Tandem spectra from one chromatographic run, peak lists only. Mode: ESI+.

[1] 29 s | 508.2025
(103.054, 22)
(120.081, 1000)
(121.084, 95)
(131.049, 52)
(149.059, 73)
(166.086, 967)
(167.089, 117)

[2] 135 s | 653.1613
(124.041, 51)
(134.046, 22)
(147.044, 1000)
(148.046, 104)
(256.048, 24)
(279.050, 613)
(280.054, 112)
(402.082, 256)
(403.081, 76)
(622.030, 31)

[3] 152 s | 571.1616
(509.161, 220)
(510.164, 82)
(571.161, 1000)

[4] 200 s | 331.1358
(98.098, 65)
(104.107, 254)
(116.988, 80)
(155.080, 70)
(169.085, 254)
(185.041, 268)
(203.053, 449)
(223.036, 99)
(329.151, 73)
(331.135, 1000)

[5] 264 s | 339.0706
(119.048, 221)
(127.037, 77)
(147.043, 597)
(172.076, 80)
(175.038, 950)
(188.105, 99)
(207.064, 1000)
(246.126, 93)
(274.121, 132)
(337.156, 89)

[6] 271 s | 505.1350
(137.061, 193)
(179.033, 61)
(193.032, 54)
(285.074, 55)
(286.050, 92)
(287.052, 49)
(301.070, 1000)
(302.075, 217)
(303.086, 308)
(304.088, 60)

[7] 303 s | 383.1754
(218.095, 109)
(219.103, 178)
(220.111, 54)
(233.106, 58)
(234.115, 1000)
(235.119, 227)
(245.107, 97)
(247.121, 83)
(337.171, 77)
(383.177, 260)

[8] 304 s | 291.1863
(91.053, 55)
(105.031, 30)
(105.071, 556)
(106.074, 36)
(144.080, 121)
(150.126, 31)
(187.122, 179)
(199.120, 26)
(291.185, 1000)

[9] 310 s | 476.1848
(103.055, 60)
(105.070, 26)
(107.050, 57)
(121.064, 26)
(131.048, 36)
(282.131, 15)
(328.133, 338)
(329.137, 79)
(385.131, 25)
(476.185, 1000)

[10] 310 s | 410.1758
(103.054, 115)
(105.071, 192)
(131.048, 60)
(262.122, 466)
(263.126, 130)
(264.127, 37)
(304.138, 48)
(319.115, 37)
(408.196, 273)
(410.175, 1000)

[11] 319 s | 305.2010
(105.069, 431)
(201.138, 123)
(213.144, 49)
(303.187, 99)
(305.201, 1000)

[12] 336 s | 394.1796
(79.054, 14)
(103.055, 64)
(107.050, 65)
(131.048, 65)
(246.127, 466)
(247.131, 96)
(291.127, 10)
(303.126, 16)
(394.180, 1000)

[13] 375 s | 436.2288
(120.086, 114)
(288.176, 297)
(392.171, 255)
(436.230, 1000)

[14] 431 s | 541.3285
(86.097, 43)
(104.107, 330)
(146.982, 155)
(339.289, 175)
(340.293, 37)
(475.213, 38)
(485.264, 1000)
(486.266, 152)
(504.346, 64)
(541.329, 48)

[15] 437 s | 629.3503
(185.041, 115)
(203.052, 167)
(323.160, 42)
(449.288, 78)
(464.291, 48)
(464.794, 31)
(467.298, 799)
(468.300, 217)
(469.304, 38)
(629.351, 1000)

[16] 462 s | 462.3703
(86.097, 85)
(124.998, 145)
(140.068, 222)
(184.073, 1000)
(185.080, 84)
(195.004, 90)
(339.285, 100)
(340.294, 51)
(459.246, 77)
(460.251, 53)

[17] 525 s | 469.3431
(134.080, 28)
(159.092, 121)
(184.071, 66)
(187.035, 85)
(188.070, 246)
(189.075, 39)
(242.283, 38)
(466.534, 1000)
(467.293, 33)
(467.536, 342)

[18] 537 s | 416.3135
(135.091, 137)
(139.089, 21)
(152.114, 28)
(163.123, 1000)
(164.127, 64)
(180.149, 140)
(322.349, 25)
(378.410, 25)
(416.313, 218)

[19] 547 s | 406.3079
(149.106, 91)
(184.071, 136)
(283.264, 55)
(320.292, 66)
(404.331, 71)
(406.308, 1000)

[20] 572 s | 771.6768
(105.071, 37)
(122.096, 124)
(184.073, 579)
(185.075, 28)
(386.342, 1000)
(387.345, 263)
(388.348, 46)
(432.347, 23)
(433.362, 20)
(756.551, 29)

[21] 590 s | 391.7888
(86.094, 50)
(109.099, 66)
(125.000, 145)
(149.026, 142)
(184.073, 1000)

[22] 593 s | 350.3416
(86.097, 89)
(98.061, 43)
(112.076, 202)
(154.121, 55)
(168.137, 47)
(256.264, 73)
(350.341, 1000)

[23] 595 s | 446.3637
(105.069, 62)
(120.080, 1000)
(121.067, 61)
(121.083, 84)
(165.091, 134)
(167.070, 47)
(180.101, 399)
(181.104, 56)
(205.122, 45)
(443.414, 45)

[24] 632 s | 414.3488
(150.068, 217)
(151.075, 1000)
(152.081, 193)
(177.091, 106)
(189.090, 337)
(191.106, 205)
(203.106, 180)
(206.130, 100)
(231.138, 103)
(414.349, 111)

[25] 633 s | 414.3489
(150.067, 214)
(151.075, 1000)
(152.081, 196)
(177.091, 108)
(189.091, 303)
(191.107, 229)
(203.106, 169)
(206.130, 95)
(231.137, 97)
(414.348, 102)

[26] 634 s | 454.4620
(88.112, 42)
(130.087, 29)
(156.139, 27)
(170.153, 29)
(187.037, 274)
(212.202, 23)
(436.375, 24)
(436.452, 1000)
(437.455, 377)
(438.455, 48)

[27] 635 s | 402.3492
(121.064, 52)
(136.052, 303)
(137.059, 1000)
(138.066, 415)
(150.067, 138)
(163.075, 116)
(177.091, 713)
(178.094, 92)
(191.106, 67)
(402.349, 413)

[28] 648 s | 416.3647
(123.080, 39)
(150.067, 210)
(151.075, 1000)
(152.080, 143)
(163.075, 26)
(177.091, 91)
(191.106, 196)
(192.111, 28)
(205.122, 34)
(416.365, 235)

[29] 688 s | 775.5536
(165.091, 22)
(184.073, 302)
(429.374, 113)
(430.368, 32)
(639.496, 1000)
(640.502, 438)
(641.506, 103)
(773.578, 32)
(775.552, 64)

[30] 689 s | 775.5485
(165.089, 31)
(184.073, 285)
(339.289, 25)
(429.370, 97)
(430.376, 30)
(639.495, 1000)
(640.500, 480)
(641.503, 111)
(775.554, 32)

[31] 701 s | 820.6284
(184.072, 9)
(220.035, 9)
(262.252, 5)
(337.270, 6)
(482.308, 9)
(641.511, 5)
(655.543, 8)
(817.619, 9)
(820.628, 1000)

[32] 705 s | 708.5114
(439.203, 123)
(495.266, 736)
(496.268, 238)
(551.328, 965)
(552.333, 344)
(607.391, 1000)
(608.394, 439)
(663.454, 814)
(664.459, 459)
(665.463, 109)

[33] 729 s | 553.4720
(101.069, 33)
(123.091, 45)
(125.107, 1000)
(126.109, 140)
(165.093, 204)
(550.629, 641)
(551.629, 263)
(553.474, 335)

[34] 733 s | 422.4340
(367.352, 24)
(422.434, 1000)

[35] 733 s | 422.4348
(365.194, 38)
(367.355, 54)
(422.436, 1000)

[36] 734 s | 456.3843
(187.037, 73)
(190.086, 438)
(191.089, 76)
(453.485, 133)
(456.385, 1000)

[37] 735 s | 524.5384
(97.101, 24)
(256.264, 359)
(257.264, 43)
(268.298, 1000)
(269.304, 206)
(270.309, 40)
(286.309, 87)
(506.528, 153)
(507.534, 120)
(522.597, 534)

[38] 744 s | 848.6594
(577.517, 29)
(845.539, 7)
(846.647, 7)
(848.659, 1000)

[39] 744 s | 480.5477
(478.500, 140)
(480.552, 1000)

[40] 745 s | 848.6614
(577.517, 19)
(848.658, 1000)

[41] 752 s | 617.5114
(165.094, 62)
(187.122, 81)
(331.957, 70)
(475.991, 93)
(477.991, 92)
(540.005, 400)
(558.011, 124)
(614.530, 73)
(617.513, 1000)

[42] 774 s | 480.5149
(480.514, 1000)
(480.545, 737)

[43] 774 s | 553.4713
(97.075, 36)
(125.106, 920)
(126.110, 121)
(165.090, 174)
(550.628, 1000)
(550.700, 37)
(551.460, 37)
(551.567, 42)
(551.631, 524)
(553.471, 327)

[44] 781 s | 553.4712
(125.107, 1000)
(126.111, 94)
(165.091, 227)
(166.094, 53)
(550.629, 885)
(551.471, 37)
(551.632, 520)
(553.468, 298)

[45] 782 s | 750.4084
(184.074, 33)
(429.372, 39)
(693.349, 27)
(709.381, 1000)
(710.383, 466)
(711.380, 474)
(712.383, 182)
(713.389, 30)
(750.402, 23)

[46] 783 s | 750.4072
(184.075, 28)
(709.277, 36)
(709.380, 1000)
(710.384, 487)
(711.378, 499)
(712.382, 182)

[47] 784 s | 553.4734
(123.093, 49)
(125.107, 977)
(165.090, 254)
(282.279, 47)
(480.505, 56)
(534.567, 71)
(550.631, 1000)
(551.355, 62)
(551.631, 492)
(553.471, 326)

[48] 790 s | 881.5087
(265.253, 38)
(283.018, 1000)
(284.023, 49)
(286.989, 489)
(305.000, 59)
(601.519, 72)
(603.534, 514)
(604.537, 169)
(605.541, 54)
(881.512, 572)

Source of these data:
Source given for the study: food metagenome
Instrument: maXis
Material: peanut
Method: dilution 5x
Project: GFOP - subsets - Qemistree
